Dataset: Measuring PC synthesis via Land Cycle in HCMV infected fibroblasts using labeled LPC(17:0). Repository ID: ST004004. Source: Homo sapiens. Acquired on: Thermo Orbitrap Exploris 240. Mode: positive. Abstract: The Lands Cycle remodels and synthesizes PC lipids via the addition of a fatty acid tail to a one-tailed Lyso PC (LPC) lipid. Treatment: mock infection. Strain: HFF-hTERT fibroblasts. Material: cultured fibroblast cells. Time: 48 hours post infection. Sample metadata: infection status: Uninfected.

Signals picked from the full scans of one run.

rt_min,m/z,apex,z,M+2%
7.30,856.504,3.5e5,-,-
7.30,868.641,2.9e5,-,-
7.30,833.240,2.4e5,-,-
7.30,556.530,2.0e5,-,-
7.31,1103.866,4.1e5,1,-
7.31,426.366,4.0e5,-,-
7.31,502.293,3.7e5,-,-
7.31,752.519,3.3e5,1,-
7.31,419.262,1.7e5,-,-
7.33,814.533,5.5e5,-,-
7.33,804.610,4.1e5,-,-
7.33,812.595,2.7e5,-,-
7.33,419.316,1.6e5,-,-
7.34,541.446,4.5e5,-,-
7.34,489.224,2.7e5,-,-
7.34,419.243,1.5e5,-,-
7.35,792.490,7.1e5,1,-
7.35,939.592,5.5e5,-,-
7.35,657.581,3.9e5,-,-
7.35,1539.084,2.7e5,-,-
7.35,607.508,2.3e5,-,-
7.35,846.540,2.2e5,-,-
7.37,828.574,6.1e5,-,-
7.37,686.200,3.3e5,-,-
7.37,863.558,2.3e5,-,-
7.37,826.557,2.0e5,-,-
7.37,786.483,1.9e5,-,-
7.38,582.556,6.3e5,-,-
7.38,821.587,5.5e5,-,-
7.38,664.640,5.0e5,-,-
7.38,736.527,4.8e5,1,-
7.38,490.498,4.5e5,-,-
7.38,578.531,4.0e5,-,-
7.38,898.552,2.8e5,-,-
7.39,582.526,4.2e5,-,-
7.39,874.553,3.9e5,-,-
7.39,1514.079,3.7e5,1,66
7.39,1537.064,3.6e5,-,-
7.41,583.508,6.8e5,-,-
7.41,1490.907,5.5e5,1,-
7.41,1470.029,4.8e5,1,85
7.41,1492.070,2.9e5,-,-
7.41,1560.057,1.9e5,-,-
7.42,1458.088,5.1e5,1,-
7.42,763.486,4.7e5,-,-
7.42,780.589,3.2e5,-,-
7.42,1483.092,3.1e5,-,-
7.42,624.236,2.3e5,-,-
7.43,685.435,6.7e5,1,-
7.43,858.599,6.6e5,-,-
7.43,722.526,6.3e5,1,-
7.43,707.490,4.5e5,-,-
7.43,1508.099,3.7e5,1,-
7.43,1312.854,3.5e5,-,-
7.43,1458.050,3.4e5,-,-
7.43,807.636,3.2e5,-,-
7.43,489.415,2.5e5,-,-
7.43,741.561,2.2e5,-,-
7.45,1333.833,6.8e5,1,-
7.45,824.538,5.1e5,-,-
7.45,829.577,3.3e5,-,-
7.45,837.609,3.1e5,-,-
7.45,502.410,2.5e5,-,-
7.45,562.409,1.6e5,-,-
7.46,698.628,2.6e5,-,-
7.47,660.592,6.3e5,-,-
7.47,666.686,4.8e5,-,-
7.47,778.574,2.6e5,-,-
7.48,821.645,4.9e5,-,-
7.48,836.636,4.4e5,-,-
7.48,846.599,4.4e5,-,-
7.48,1468.074,4.2e5,-,-
7.48,818.566,3.5e5,-,-
7.48,857.584,3.0e5,-,-
7.48,858.617,2.9e5,-,-
7.50,794.506,6.4e5,-,-
7.50,609.524,4.9e5,-,-
7.50,841.527,4.6e5,-,-
7.50,688.527,4.4e5,-,-
7.50,228.965,3.5e5,-,-
7.51,1478.115,6.5e5,1,-
7.51,794.595,5.7e5,-,-
7.51,788.556,5.4e5,-,-
7.51,770.059,4.5e5,-,-
7.53,829.678,6.3e5,-,-
7.53,745.621,6.0e5,-,-
7.53,759.221,6.0e5,-,-
7.53,228.966,4.4e5,-,-
7.54,789.519,4.6e5,-,-
7.55,1553.133,6.7e5,-,-
7.55,1570.176,6.1e5,-,-
7.56,562.517,5.7e5,-,-
7.56,522.524,5.6e5,-,-
7.56,804.574,4.2e5,-,-
7.56,1576.127,3.9e5,-,-
7.56,844.536,3.6e5,-,-
7.58,731.577,6.0e5,-,-
7.58,746.596,5.6e5,-,-
7.58,1175.861,3.3e5,-,-
7.59,1550.110,6.5e5,1,-
